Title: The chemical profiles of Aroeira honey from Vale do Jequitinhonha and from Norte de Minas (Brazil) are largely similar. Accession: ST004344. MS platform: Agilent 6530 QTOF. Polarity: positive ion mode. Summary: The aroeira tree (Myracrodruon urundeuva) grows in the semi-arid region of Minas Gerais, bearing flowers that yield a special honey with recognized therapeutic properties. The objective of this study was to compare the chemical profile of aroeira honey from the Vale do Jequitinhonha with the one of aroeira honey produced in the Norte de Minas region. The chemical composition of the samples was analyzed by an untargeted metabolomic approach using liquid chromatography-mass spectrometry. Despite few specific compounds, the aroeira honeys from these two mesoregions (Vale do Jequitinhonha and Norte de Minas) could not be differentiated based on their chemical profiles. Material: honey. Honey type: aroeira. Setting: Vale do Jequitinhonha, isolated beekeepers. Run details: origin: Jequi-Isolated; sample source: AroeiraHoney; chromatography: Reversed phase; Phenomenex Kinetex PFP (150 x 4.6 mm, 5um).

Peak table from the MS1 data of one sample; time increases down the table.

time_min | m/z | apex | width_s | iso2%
11.95 | 100.956 | 2.0e3 | 21 | -
11.95 | 261.129 | 1.7e3 | 16 | -
11.95 | 311.141 | 1.4e3 | 10 | -
11.95 | 336.108 | 1.3e3 | 9 | -
11.95 | 221.114 | 1.3e3 | 6 | -
11.95 | 273.097 | 1.2e3 | 5 | -
11.95 | 153.090 | 1.2e3 | 15 | -
11.95 | 133.049 | 1.1e3 | 9 | -
11.95 | 363.111 | 1.0e3 | 13 | -
11.95 | 209.080 | 9.7e2 | 4 | -
11.96 | 335.137 | 3.9e3 | 5 | -
11.96 | 240.942 | 3.1e3 | 52 | -
11.96 | 297.110 | 2.4e3 | 3 | -
11.96 | 109.073 | 1.8e3 | 6 | -
11.96 | 352.101 | 1.5e3 | 6 | -
11.96 | 251.160 | 1.4e3 | 5 | -
11.96 | 100.932 | 1.4e3 | 17 | -
11.96 | 143.062 | 1.3e3 | 8 | -
11.96 | 135.116 | 1.1e3 | 13 | -
11.96 | 299.156 | 1.1e3 | 7 | -
11.96 | 163.122 | 1.0e3 | 4 | -
11.97 | 149.059 | 2.2e3 | 6 | -
11.97 | 376.200 | 1.5e3 | 6 | -
11.97 | 176.985 | 1.5e3 | 5 | -
11.97 | 325.126 | 1.4e3 | 4 | -
11.97 | 428.161 | 1.4e3 | 4 | -
11.97 | 273.130 | 1.4e3 | 5 | -
11.97 | 144.173 | 1.4e3 | 5 | -
11.97 | 163.075 | 1.2e3 | 14 | -
11.97 | 209.046 | 1.1e3 | 7 | -
11.97 | 251.123 | 9.5e2 | 13 | -
11.98 | 450.246 | 2.4e3 | 5 | -
11.98 | 369.062 | 1.9e3 | 13 | -
11.98 | 257.118 | 1.6e3 | 4 | -
11.98 | 476.212 | 1.6e3 | 4 | -
11.98 | 164.929 | 1.3e3 | 9 | -
11.98 | 255.171 | 1.1e3 | 11 | -
11.98 | 133.086 | 1.0e3 | 4 | -
11.98 | 243.938 | 9.4e2 | 7 | -
11.99 | 367.165 | 3.5e3 | 4 | -
11.99 | 313.124 | 2.4e3 | 8 | -
11.99 | 136.112 | 2.0e3 | 40 | -
11.99 | 336.155 | 1.5e3 | 5 | -
11.99 | 273.135 | 1.5e3 | 6 | -
11.99 | 341.146 | 1.5e3 | 3 | -
11.99 | 368.068 | 1.4e3 | 22 | -
11.99 | 137.097 | 1.1e3 | 6 | -
12.00 | 348.122 | 2.5e3 | 26 | -
12.00 | 353.242 | 2.5e3 | 6 | -
12.00 | 287.147 | 1.6e3 | 7 | -
12.00 | 186.147 | 1.3e3 | 9 | -
12.00 | 351.134 | 1.2e3 | 7 | -
12.00 | 293.133 | 1.1e3 | 5 | -
12.00 | 479.304 | 1.1e3 | 5 | -
12.00 | 267.155 | 1.0e3 | 5 | -
12.00 | 320.087 | 9.2e2 | 4 | -
12.01 | 238.139 | 1.0e3 | 3 | -
12.01 | 179.073 | 9.7e2 | 6 | -
12.01 | 291.197 | 9.3e2 | 4 | -
12.01 | 289.126 | 9.2e2 | 6 | -
12.01 | 355.128 | 3.9e3 | 5 | -
12.01 | 158.153 | 3.4e3 | 24 | -
12.01 | 449.789 | 2.0e3 | 8 | -
12.01 | 352.097 | 1.9e3 | 15 | -
12.01 | 198.148 | 1.5e3 | 5 | -
12.01 | 303.146 | 1.2e3 | 3 | -
12.01 | 158.189 | 1.2e3 | 8 | -
12.01 | 114.952 | 1.0e3 | 9 | -
12.01 | 361.105 | 1.0e3 | 5 | -
12.01 | 271.112 | 9.8e2 | 5 | -
12.01 | 377.180 | 9.4e2 | 3 | -
12.02 | 245.080 | 1.6e3 | 4 | -
12.02 | 223.134 | 1.4e3 | 5 | -
12.02 | 121.100 | 1.3e3 | 11 | -
12.02 | 132.102 | 1.3e3 | 9 | -
12.02 | 105.034 | 1.2e3 | 16 | -
12.02 | 417.202 | 1.2e3 | 5 | -
12.02 | 175.084 | 1.1e3 | 3 | -
12.02 | 382.151 | 1.1e3 | 6 | -
12.02 | 371.161 | 1.0e3 | 4 | -
12.02 | 250.087 | 1.0e3 | 3 | -
12.02 | 120.044 | 9.6e2 | 9 | -
12.02 | 263.125 | 9.6e2 | 6 | -
12.02 | 225.147 | 9.2e2 | 8 | -
12.03 | 625.305 | 2.6e3 | 3 | -
12.03 | 265.020 | 1.4e3 | 6 | -
12.03 | 281.043 | 1.1e3 | 4 | -
12.03 | 118.065 | 1.1e3 | 11 | -
12.03 | 269.135 | 1.0e3 | 7 | -
12.05 | 160.075 | 2.2e3 | 4 | -
12.05 | 112.006 | 1.4e3 | 4 | -
12.06 | 143.958 | 2.6e3 | 6 | -
12.06 | 184.985 | 1.6e3 | 5 | -
12.06 | 182.984 | 1.5e3 | 5 | -
12.06 | 139.963 | 1.2e3 | 5 | -
12.06 | 140.962 | 1.2e3 | 6 | -
12.06 | 101.965 | 1.1e3 | 3 | -
12.08 | 171.101 | 2.6e3 | 7 | -
12.08 | 114.066 | 1.4e3 | 4 | -
12.08 | 145.955 | 1.1e3 | 6 | -
